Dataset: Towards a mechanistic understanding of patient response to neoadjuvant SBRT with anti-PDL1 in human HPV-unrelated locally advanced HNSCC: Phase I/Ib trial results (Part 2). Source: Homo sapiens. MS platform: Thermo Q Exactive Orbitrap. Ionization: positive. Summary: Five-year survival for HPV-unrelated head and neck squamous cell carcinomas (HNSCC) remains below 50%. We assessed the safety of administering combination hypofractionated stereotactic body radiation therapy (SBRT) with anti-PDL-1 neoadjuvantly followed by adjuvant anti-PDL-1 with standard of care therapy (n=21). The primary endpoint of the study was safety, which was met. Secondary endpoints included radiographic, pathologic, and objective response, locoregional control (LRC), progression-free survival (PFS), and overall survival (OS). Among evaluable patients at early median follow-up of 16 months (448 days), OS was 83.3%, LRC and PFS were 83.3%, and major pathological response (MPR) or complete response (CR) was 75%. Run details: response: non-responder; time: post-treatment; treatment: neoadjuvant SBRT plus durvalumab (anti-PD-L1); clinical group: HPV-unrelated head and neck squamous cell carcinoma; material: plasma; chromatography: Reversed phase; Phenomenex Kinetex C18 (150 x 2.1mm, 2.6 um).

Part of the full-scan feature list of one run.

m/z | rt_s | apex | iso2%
179.143 | 116 | 9.7e4 | -
388.305 | 116 | 9.2e4 | -
207.101 | 116 | 6.8e4 | -
399.139 | 116 | 6.7e4 | -
123.964 | 116 | 5.9e4 | -
725.555 | 116 | 5.4e4 | -
86.096 | 116 | 4.7e4 | -
466.315 | 116 | 2.0e5 | -
209.117 | 116 | 5.8e4 | -
512.334 | 116 | 2.8e5 | -
255.206 | 116 | 9.9e4 | -
131.956 | 116 | 3.0e4 | -
87.080 | 116 | 2.3e4 | -
158.998 | 117 | 3.3e5 | -
782.568 | 117 | 3.1e5 | -
731.605 | 117 | 2.6e5 | -
544.337 | 117 | 2.5e5 | -
100.011 | 117 | 2.3e5 | -
808.583 | 117 | 2.3e5 | -
689.559 | 117 | 2.0e5 | -
806.568 | 117 | 1.8e5 | -
343.285 | 117 | 1.6e5 | -
701.558 | 117 | 1.4e5 | -
729.590 | 117 | 1.4e5 | -
160.996 | 117 | 1.4e5 | -
780.551 | 117 | 1.3e5 | -
813.683 | 117 | 1.2e5 | -
768.589 | 117 | 1.0e5 | -
732.553 | 117 | 9.7e4 | -
675.543 | 117 | 9.5e4 | -
131.962 | 117 | 8.2e4 | -
310.154 | 117 | 8.1e4 | -
794.605 | 117 | 8.0e4 | -
214.253 | 117 | 7.2e4 | -
86.096 | 117 | 7.2e4 | -
129.958 | 117 | 7.0e4 | -
289.640 | 117 | 7.0e4 | -
785.651 | 117 | 6.0e4 | -
352.290 | 117 | 6.0e4 | -
706.537 | 117 | 5.8e4 | -
352.792 | 117 | 5.8e4 | -
836.615 | 117 | 5.7e4 | -
537.806 | 117 | 5.6e4 | -
717.589 | 117 | 5.4e4 | -
397.324 | 117 | 5.3e4 | -
735.571 | 117 | 4.6e4 | -
799.668 | 117 | 4.4e4 | -
113.071 | 117 | 4.2e4 | -
834.599 | 117 | 4.1e4 | -
838.628 | 117 | 3.9e4 | -
730.538 | 117 | 3.8e4 | -
757.556 | 117 | 3.8e4 | -
401.762 | 117 | 3.7e4 | -
189.980 | 117 | 3.6e4 | -
770.600 | 117 | 3.6e4 | -
809.651 | 117 | 3.4e4 | -
139.111 | 117 | 3.2e4 | -
558.260 | 117 | 3.2e4 | -
759.629 | 117 | 3.1e4 | -
788.670 | 117 | 3.1e4 | -
82.997 | 117 | 2.9e4 | -
502.292 | 117 | 2.1e4 | -
91.006 | 117 | 2.0e5 | -
394.295 | 117 | 2.0e5 | -
358.295 | 117 | 1.6e5 | -
290.140 | 117 | 8.6e4 | -
112.519 | 117 | 7.6e4 | -
811.665 | 117 | 7.4e4 | -
757.621 | 117 | 6.9e4 | -
767.576 | 117 | 6.1e4 | -
423.171 | 117 | 6.0e4 | -
832.582 | 117 | 5.4e4 | -
768.553 | 117 | 5.3e4 | -
744.588 | 117 | 3.4e4 | -
71.072 | 117 | 2.9e4 | -
83.078 | 117 | 2.7e4 | -
116.524 | 117 | 2.6e4 | -
125.071 | 117 | 2.2e4 | -
302.305 | 118 | 1.3e5 | -
227.200 | 118 | 5.2e4 | -
197.165 | 118 | 4.4e4 | -
396.310 | 118 | 1.7e5 | -
90.507 | 118 | 1.4e5 | -
766.573 | 118 | 6.5e4 | -
113.517 | 118 | 6.3e4 | -
787.665 | 118 | 5.5e4 | -
446.237 | 118 | 3.3e4 | -
746.569 | 118 | 3.0e4 | -
102.074 | 118 | 2.8e4 | -
769.559 | 118 | 2.2e4 | -
343.295 | 118 | 3.5e5 | -
223.096 | 118 | 1.8e5 | -
181.086 | 118 | 1.4e5 | -
137.133 | 118 | 1.8e4 | -
214.180 | 119 | 8.0e4 | -
85.061 | 119 | 2.3e4 | -
372.310 | 119 | 2.2e5 | -
583.254 | 119 | 1.3e5 | -
422.326 | 119 | 1.0e5 | -
300.289 | 119 | 9.3e4 | -
